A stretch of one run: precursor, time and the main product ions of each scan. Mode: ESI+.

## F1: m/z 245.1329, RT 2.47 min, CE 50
86.0963 999

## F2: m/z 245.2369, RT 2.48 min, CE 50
86.0963 999
228.4259 54

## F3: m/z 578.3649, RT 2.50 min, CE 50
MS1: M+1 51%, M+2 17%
70.0649 800
85.1205 710
86.0967 999
190.9794 909
501.2810 829

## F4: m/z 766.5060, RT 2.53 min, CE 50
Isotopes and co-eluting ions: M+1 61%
94.8283 363
228.4227 999
229.1546 347
385.5393 341

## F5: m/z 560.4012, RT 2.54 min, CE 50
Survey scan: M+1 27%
66.9413 300
70.0651 999
86.0966 430
407.1170 281

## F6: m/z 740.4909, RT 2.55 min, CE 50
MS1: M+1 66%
169.1332 999
197.1287 610
199.1453 175
211.1451 127
296.1981 261
307.9944 121
426.4758 147
479.0257 142

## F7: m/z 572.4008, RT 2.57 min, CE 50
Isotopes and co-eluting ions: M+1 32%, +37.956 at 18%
70.0651 168
80.7759 80
83.5515 77
86.0969 160
98.3230 72
228.4064 999
228.4384 312
230.4918 73
342.6701 75

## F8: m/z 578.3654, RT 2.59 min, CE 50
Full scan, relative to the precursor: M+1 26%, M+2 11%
70.0652 999
121.0347 726
269.9535 705
300.7654 668
392.4402 696
462.6517 788

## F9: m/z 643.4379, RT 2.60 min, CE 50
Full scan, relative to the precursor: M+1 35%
70.0650 999
86.0965 193
117.9534 107
169.1340 220

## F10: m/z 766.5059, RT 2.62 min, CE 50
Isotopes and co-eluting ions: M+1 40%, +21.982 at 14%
176.5117 155
180.9974 155
228.4270 999
317.4449 153
326.2073 206

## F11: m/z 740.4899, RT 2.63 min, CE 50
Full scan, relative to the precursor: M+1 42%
152.1805 133
169.1333 999
184.8910 131
197.1287 570
217.1542 236
296.1965 292
365.8683 136
391.9729 134

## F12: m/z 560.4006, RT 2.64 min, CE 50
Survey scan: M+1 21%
70.0652 999
70.8835 375
129.1281 353
158.0852 360
467.1823 506

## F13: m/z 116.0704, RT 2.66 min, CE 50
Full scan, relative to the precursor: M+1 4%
70.0650 999
116.0705 233

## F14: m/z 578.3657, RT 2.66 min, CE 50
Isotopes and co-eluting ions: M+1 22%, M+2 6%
86.0966 955
183.8852 866
328.1698 982
430.9738 984
495.6828 974
531.0394 999

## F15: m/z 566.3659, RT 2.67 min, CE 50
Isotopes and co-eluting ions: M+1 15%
60.5934 117
60.5986 117
63.8934 137
70.2657 146
94.6018 126
94.8374 134
228.3716 245
228.4207 999
228.4690 137
244.1465 140

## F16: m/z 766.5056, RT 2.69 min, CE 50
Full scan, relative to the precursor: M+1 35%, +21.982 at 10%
86.0965 906
110.8579 914
183.1503 743
326.2101 999

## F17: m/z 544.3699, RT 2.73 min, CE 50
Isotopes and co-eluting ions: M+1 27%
70.0649 999
93.9286 128
104.8897 120
229.1552 162
434.8379 147

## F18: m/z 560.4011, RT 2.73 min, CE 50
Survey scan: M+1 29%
70.0653 438
72.0807 139
98.3661 120
182.2873 143
221.5617 128
228.3956 335
228.4259 999
262.8134 127

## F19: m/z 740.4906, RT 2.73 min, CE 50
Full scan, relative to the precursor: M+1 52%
127.8738 374
169.1332 999
177.8623 391
197.1292 713
635.1193 403

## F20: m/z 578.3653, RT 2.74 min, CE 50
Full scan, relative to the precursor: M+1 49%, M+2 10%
70.0652 999
86.0962 650
94.1164 639
255.8364 680
456.2871 804

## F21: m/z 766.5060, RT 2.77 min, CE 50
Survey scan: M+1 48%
164.2576 423
194.9791 455
228.4054 846
228.4332 999
229.1536 456
287.4393 453
381.6466 466
504.2896 528

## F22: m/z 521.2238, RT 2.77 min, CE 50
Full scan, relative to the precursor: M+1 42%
67.6532 470
83.1513 472
144.5717 500
164.3538 505
174.8872 454
179.3027 499
197.2104 502
228.4143 999
300.3833 608

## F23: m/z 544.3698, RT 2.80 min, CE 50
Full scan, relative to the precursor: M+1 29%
70.0650 999
72.0808 220
141.9428 143
196.9554 151

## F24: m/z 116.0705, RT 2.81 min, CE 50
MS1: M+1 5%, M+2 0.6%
70.0650 999
116.0705 223

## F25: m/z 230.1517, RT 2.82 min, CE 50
70.0650 999
71.0683 496
72.0808 36
86.0963 43

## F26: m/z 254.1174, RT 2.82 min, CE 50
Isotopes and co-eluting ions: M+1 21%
70.0649 43
74.8747 19
84.0438 17
86.0960 25
110.0716 61
111.0753 31
112.0755 19
125.0712 45
126.9208 21
173.8505 21
180.0808 24
193.0907 23
195.1140 22
196.1680 18
209.1276 53
210.1279 50
226.1233 42
254.1176 999

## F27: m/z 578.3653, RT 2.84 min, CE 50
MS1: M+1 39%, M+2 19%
70.0651 999
86.0963 810
196.8266 547
562.8804 549

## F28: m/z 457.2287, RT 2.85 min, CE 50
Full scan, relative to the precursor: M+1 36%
70.0652 974
72.0809 858
84.0445 822
86.0965 681
99.0916 471
102.0552 682
127.0868 808
197.0923 999

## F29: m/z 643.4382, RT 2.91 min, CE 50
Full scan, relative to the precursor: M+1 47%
70.0649 999
80.9515 166
132.0453 159
183.1496 253
588.5331 167

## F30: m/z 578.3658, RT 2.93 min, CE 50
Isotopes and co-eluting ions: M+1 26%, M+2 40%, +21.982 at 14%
70.0652 999
86.0965 673
121.1532 541
356.1988 539

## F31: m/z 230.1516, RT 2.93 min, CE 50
70.0651 999
71.0683 539
72.0807 32
86.0963 49

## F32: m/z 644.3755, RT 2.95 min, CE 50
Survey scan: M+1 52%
70.0651 521
72.3050 207
113.4959 204
228.4002 693
228.4315 999
251.1507 355
254.3654 214
400.5768 219
468.6485 239

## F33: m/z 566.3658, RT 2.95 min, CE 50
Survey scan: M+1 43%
81.9875 862
150.0903 999
238.9253 910
248.0798 939

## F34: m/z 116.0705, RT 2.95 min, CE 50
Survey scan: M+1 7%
70.0650 999
116.0705 191

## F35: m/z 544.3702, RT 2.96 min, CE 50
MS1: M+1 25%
59.9617 161
70.0649 999
216.0463 149
228.9951 154
229.1559 200

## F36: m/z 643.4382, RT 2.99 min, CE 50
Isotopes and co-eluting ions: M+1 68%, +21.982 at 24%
70.0651 999
86.0968 285
122.0687 311
183.1489 384
332.7607 328
410.3477 302
524.4052 325
562.1814 324

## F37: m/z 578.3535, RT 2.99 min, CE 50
66.9946 330
70.0651 999
102.0573 283
447.7677 315
559.5004 398

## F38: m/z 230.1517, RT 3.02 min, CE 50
70.0650 999
71.0683 518
86.0964 43

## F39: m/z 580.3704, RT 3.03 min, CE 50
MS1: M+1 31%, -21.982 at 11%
64.5793 128
70.0652 146
71.5684 121
97.2457 173
99.2064 119
109.9886 118
125.6407 132
228.3723 264
228.4211 999
228.4790 126
250.7415 142

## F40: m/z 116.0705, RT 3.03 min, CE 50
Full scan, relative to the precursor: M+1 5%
70.0650 999
116.0705 190

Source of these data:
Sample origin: Escherichia coli
Acquired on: Thermo Orbitrap Exploris 240
Strain: clinical isolate
Time: 2 h
Treatment: untreated growth control
Material: culture supernatant
Study: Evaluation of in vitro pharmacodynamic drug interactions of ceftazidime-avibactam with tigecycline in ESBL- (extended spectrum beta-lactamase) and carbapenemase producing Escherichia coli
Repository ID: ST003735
